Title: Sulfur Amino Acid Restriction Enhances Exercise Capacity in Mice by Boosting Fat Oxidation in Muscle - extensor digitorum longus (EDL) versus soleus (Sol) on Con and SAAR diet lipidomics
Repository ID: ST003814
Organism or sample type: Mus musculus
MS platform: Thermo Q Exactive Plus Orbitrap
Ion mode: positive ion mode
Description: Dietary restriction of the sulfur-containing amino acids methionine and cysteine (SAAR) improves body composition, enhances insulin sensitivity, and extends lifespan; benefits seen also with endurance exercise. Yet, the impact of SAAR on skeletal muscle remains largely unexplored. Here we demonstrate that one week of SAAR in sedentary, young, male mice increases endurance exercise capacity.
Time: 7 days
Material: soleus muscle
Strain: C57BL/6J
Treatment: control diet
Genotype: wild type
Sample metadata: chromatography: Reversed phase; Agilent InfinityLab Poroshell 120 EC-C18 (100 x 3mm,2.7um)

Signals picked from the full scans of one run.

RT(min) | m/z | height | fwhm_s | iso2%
7.55 | 407.276 | 6.6e4 | 10 | -
7.58 | 494.289 | 3.7e5 | 13 | -
7.58 | 291.195 | 3.0e5 | 14 | -
7.58 | 366.300 | 1.6e5 | 50 | -
7.58 | 349.135 | 1.6e5 | 14 | -
7.58 | 327.159 | 1.1e5 | 7 | -
7.58 | 878.118 | 1.1e5 | 10 | -
7.58 | 310.234 | 1.0e5 | 13 | -
7.58 | 459.265 | 9.4e4 | 10 | -
7.58 | 539.884 | 9.3e4 | 156 | -
7.58 | 569.905 | 8.4e4 | 16 | -
7.58 | 362.269 | 7.5e4 | 12 | -
7.58 | 323.221 | 6.8e4 | 26 | -
7.58 | 806.583 | 6.6e4 | 7 | -
7.58 | 338.289 | 6.0e4 | 6 | -
7.58 | 342.300 | 5.6e4 | 9 | -
7.60 | 620.436 | 6.2e5 | 10 | -
7.60 | 288.253 | 5.9e5 | 13 | -
7.60 | 450.255 | 3.6e5 | 14 | -
7.60 | 548.336 | 3.3e5 | 13 | -
7.60 | 424.211 | 1.9e5 | 16 | -
7.60 | 448.240 | 1.8e5 | 13 | -
7.60 | 371.117 | 1.6e5 | 14 | -
7.60 | 337.237 | 1.6e5 | 19 | -
7.60 | 762.557 | 1.5e5 | 9 | -
7.60 | 898.609 | 1.3e5 | 9 | -
7.60 | 314.341 | 1.2e5 | 9 | -
7.60 | 656.494 | 9.8e4 | 9 | -
7.60 | 348.238 | 9.5e4 | 10 | -
7.60 | 498.414 | 9.4e4 | 34 | -
7.60 | 331.188 | 7.9e4 | 16 | -
7.60 | 776.436 | 7.4e4 | 9 | -
7.60 | 445.204 | 6.5e4 | 6 | -
7.60 | 297.185 | 6.0e4 | 40 | -
7.60 | 444.368 | 5.2e4 | 24 | -
7.62 | 520.395 | 1.3e5 | 9 | -
7.62 | 300.289 | 1.1e5 | 12 | -
7.62 | 502.235 | 1.0e5 | 10 | -
7.62 | 330.336 | 1.0e5 | 9 | -
7.62 | 420.308 | 9.1e4 | 9 | -
7.62 | 286.274 | 7.8e4 | 40 | -
7.62 | 429.167 | 6.3e4 | 10 | -
7.62 | 702.499 | 6.1e4 | 6 | -
7.62 | 433.342 | 6.0e4 | 6 | -
7.62 | 487.188 | 5.8e4 | 6 | -
7.65 | 371.162 | 2.2e5 | 14 | -
7.65 | 854.583 | 2.0e5 | 12 | -
7.65 | 718.530 | 2.0e5 | 12 | -
7.65 | 349.180 | 1.7e5 | 13 | -
7.65 | 424.378 | 6.7e4 | 13 | -
7.65 | 251.237 | 6.5e4 | 13 | -
7.65 | 357.203 | 5.9e4 | 19 | -
7.67 | 337.273 | 3.8e5 | 14 | -
7.67 | 268.263 | 3.4e5 | 10 | -
7.67 | 325.273 | 1.4e5 | 22 | -
7.67 | 283.226 | 1.2e5 | 76 | -
7.67 | 373.305 | 1.1e5 | 10 | -
7.67 | 430.258 | 9.5e4 | 10 | -
7.67 | 452.242 | 8.6e4 | 13 | -
7.67 | 402.227 | 8.3e4 | 12 | -
7.67 | 496.384 | 7.6e4 | 12 | -
7.67 | 286.237 | 6.9e4 | 13 | -
7.67 | 490.279 | 6.8e4 | 9 | -
7.70 | 810.557 | 3.9e5 | 10 | -
7.70 | 442.258 | 3.6e5 | 9 | -
7.70 | 388.211 | 3.4e5 | 9 | -
7.70 | 674.504 | 2.9e5 | 10 | -
7.70 | 393.308 | 1.7e5 | 10 | -
7.70 | 416.243 | 1.3e5 | 7 | -
7.70 | 768.410 | 9.9e4 | 9 | -
7.70 | 658.473 | 7.9e4 | 10 | -
7.70 | 836.494 | 7.5e4 | 7 | -
7.72 | 532.384 | 5.9e5 | 10 | -
7.72 | 282.279 | 3.5e5 | 14 | -
7.72 | 386.326 | 3.4e5 | 12 | -
7.72 | 549.416 | 1.4e5 | 13 | -
7.72 | 614.447 | 1.0e5 | 13 | -
7.72 | 339.192 | 8.8e4 | 45 | -
7.72 | 257.190 | 8.3e4 | 16 | -
7.72 | 319.263 | 7.1e4 | 32 | -
7.72 | 329.153 | 7.0e4 | 7 | -
7.74 | 766.530 | 6.1e5 | 12 | 11
7.74 | 301.216 | 4.5e5 | 36 | -
7.74 | 291.231 | 3.1e5 | 13 | -
7.74 | 410.362 | 5.9e4 | 10 | -
7.74 | 395.182 | 5.5e4 | 9 | -
7.77 | 630.478 | 3.9e5 | 10 | -
7.77 | 270.315 | 3.4e5 | 10 | -
7.77 | 302.268 | 2.8e5 | 13 | -
7.77 | 628.362 | 1.5e5 | 13 | -
7.77 | 360.216 | 1.1e5 | 7 | -
7.77 | 369.203 | 8.7e4 | 10 | -
7.77 | 714.536 | 8.3e4 | 7 | -
7.77 | 336.253 | 6.0e4 | 6 | -
7.77 | 575.319 | 5.8e4 | 7 | -
7.79 | 551.240 | 4.3e5 | 12 | -
7.79 | 488.358 | 3.4e5 | 12 | 31
7.79 | 608.394 | 2.1e5 | 10 | -
7.79 | 554.347 | 1.9e5 | 10 | -
7.79 | 570.421 | 1.4e5 | 19 | -
7.79 | 332.315 | 1.3e5 | 13 | -
7.79 | 414.300 | 1.1e5 | 9 | -
7.79 | 256.299 | 1.0e5 | 9 | -
7.79 | 359.159 | 9.6e4 | 6 | -
7.79 | 390.227 | 9.1e4 | 19 | -
7.79 | 554.426 | 8.5e4 | 10 | -
7.79 | 360.253 | 7.2e4 | 6 | -
7.79 | 401.287 | 7.2e4 | 9 | -
7.79 | 343.190 | 7.0e4 | 6 | -
7.79 | 280.235 | 6.0e4 | 35 | -
7.79 | 253.195 | 5.8e4 | 17 | -
7.82 | 586.452 | 5.0e5 | 10 | -
7.82 | 402.357 | 4.3e5 | 10 | -
7.82 | 379.305 | 1.6e5 | 10 | -
7.82 | 309.159 | 1.4e5 | 9 | -
7.82 | 341.352 | 1.3e5 | 12 | -
7.82 | 470.326 | 1.1e5 | 9 | -
7.82 | 352.248 | 1.1e5 | 26 | -
7.82 | 384.347 | 9.8e4 | 14 | -
7.82 | 440.409 | 9.6e4 | 12 | -
7.82 | 296.222 | 8.0e4 | 7 | -
7.82 | 438.393 | 7.6e4 | 9 | -
7.82 | 604.405 | 6.7e4 | 13 | -
7.82 | 458.383 | 6.6e4 | 35 | -
7.82 | 536.165 | 6.1e4 | 144 | -
7.82 | 330.300 | 5.8e4 | 6 | -
7.84 | 372.346 | 3.5e5 | 16 | -
7.84 | 321.278 | 3.1e5 | 10 | -
7.84 | 354.336 | 2.3e5 | 14 | -
7.84 | 426.393 | 2.2e5 | 12 | -
7.84 | 394.329 | 2.1e5 | 16 | -
7.84 | 412.378 | 2.0e5 | 10 | -
7.84 | 296.258 | 1.9e5 | 19 | -
7.84 | 578.436 | 1.7e5 | 10 | -
7.84 | 370.331 | 1.2e5 | 33 | -
7.84 | 820.598 | 1.1e5 | 12 | -
7.84 | 340.284 | 9.8e4 | 24 | -
7.84 | 540.447 | 9.5e4 | 13 | -
7.84 | 349.273 | 8.3e4 | 69 | -
7.84 | 365.305 | 7.7e4 | 43 | -
7.84 | 497.317 | 7.7e4 | 14 | -
7.84 | 336.325 | 7.6e4 | 12 | -
7.84 | 361.270 | 7.5e4 | 6 | -
7.84 | 430.352 | 7.4e4 | 37 | -
7.84 | 471.452 | 6.4e4 | 10 | -
7.84 | 290.219 | 6.0e4 | 39 | -
7.84 | 392.314 | 5.8e4 | 20 | -
7.84 | 462.284 | 5.7e4 | 9 | -
7.84 | 416.264 | 5.5e4 | 136 | -
7.86 | 329.211 | 5.9e5 | 10 | -
7.86 | 434.169 | 3.6e5 | 9 | -
7.86 | 281.051 | 3.1e5 | 9 | -
7.86 | 500.371 | 3.1e5 | 9 | -
7.86 | 313.216 | 2.4e5 | 10 | -
7.86 | 421.232 | 1.5e5 | 7 | -
7.86 | 496.420 | 1.3e5 | 13 | -
7.86 | 300.061 | 1.3e5 | 7 | -
7.86 | 576.376 | 9.6e4 | 13 | -
7.86 | 620.402 | 7.8e4 | 7 | -
7.86 | 282.050 | 6.6e4 | 6 | -
7.86 | 420.347 | 6.0e4 | 19 | -
7.89 | 299.061 | 6.0e5 | 9 | -
7.89 | 542.426 | 5.5e5 | 10 | -
7.89 | 335.279 | 4.3e5 | 10 | -
7.89 | 411.093 | 4.1e5 | 9 | 15
7.89 | 389.111 | 2.8e5 | 9 | -
7.89 | 298.081 | 2.6e5 | 9 | -
7.89 | 444.331 | 2.1e5 | 13 | -
7.89 | 494.324 | 1.9e5 | 10 | -
7.89 | 488.216 | 1.9e5 | 7 | -
7.89 | 341.108 | 1.9e5 | 9 | -
7.89 | 776.572 | 1.9e5 | 12 | -
7.89 | 352.305 | 1.9e5 | 12 | -
7.89 | 360.362 | 1.4e5 | 9 | -
7.89 | 355.069 | 1.3e5 | 7 | -
7.89 | 516.366 | 1.2e5 | 7 | -
7.89 | 275.200 | 1.1e5 | 94 | -
7.89 | 498.355 | 1.1e5 | 6 | -
7.89 | 357.260 | 9.7e4 | 9 | -
7.89 | 301.058 | 8.1e4 | 6 | -
7.89 | 436.166 | 5.4e4 | 6 | -
7.91 | 412.341 | 2.9e5 | 10 | -
7.91 | 460.326 | 2.7e5 | 12 | -
7.91 | 434.311 | 2.5e5 | 12 | -
7.91 | 594.378 | 2.3e5 | 12 | -
7.91 | 406.279 | 2.2e5 | 10 | -
7.91 | 488.325 | 1.9e5 | 12 | -
7.91 | 385.178 | 1.5e5 | 13 | -
7.91 | 386.381 | 1.3e5 | 168 | -
7.91 | 452.394 | 1.2e5 | 12 | -
7.91 | 408.368 | 1.2e5 | 10 | -
7.91 | 374.289 | 1.1e5 | 16 | -
7.91 | 351.289 | 8.2e4 | 59 | -
7.91 | 358.240 | 7.8e4 | 13 | -
7.91 | 348.237 | 6.8e4 | 12 | -
7.91 | 420.295 | 6.0e4 | 13 | -
7.91 | 318.263 | 5.5e4 | 132 | -
7.94 | 383.203 | 4.4e5 | 9 | -
7.94 | 732.546 | 3.3e5 | 13 | -
7.94 | 313.273 | 3.3e5 | 33 | -
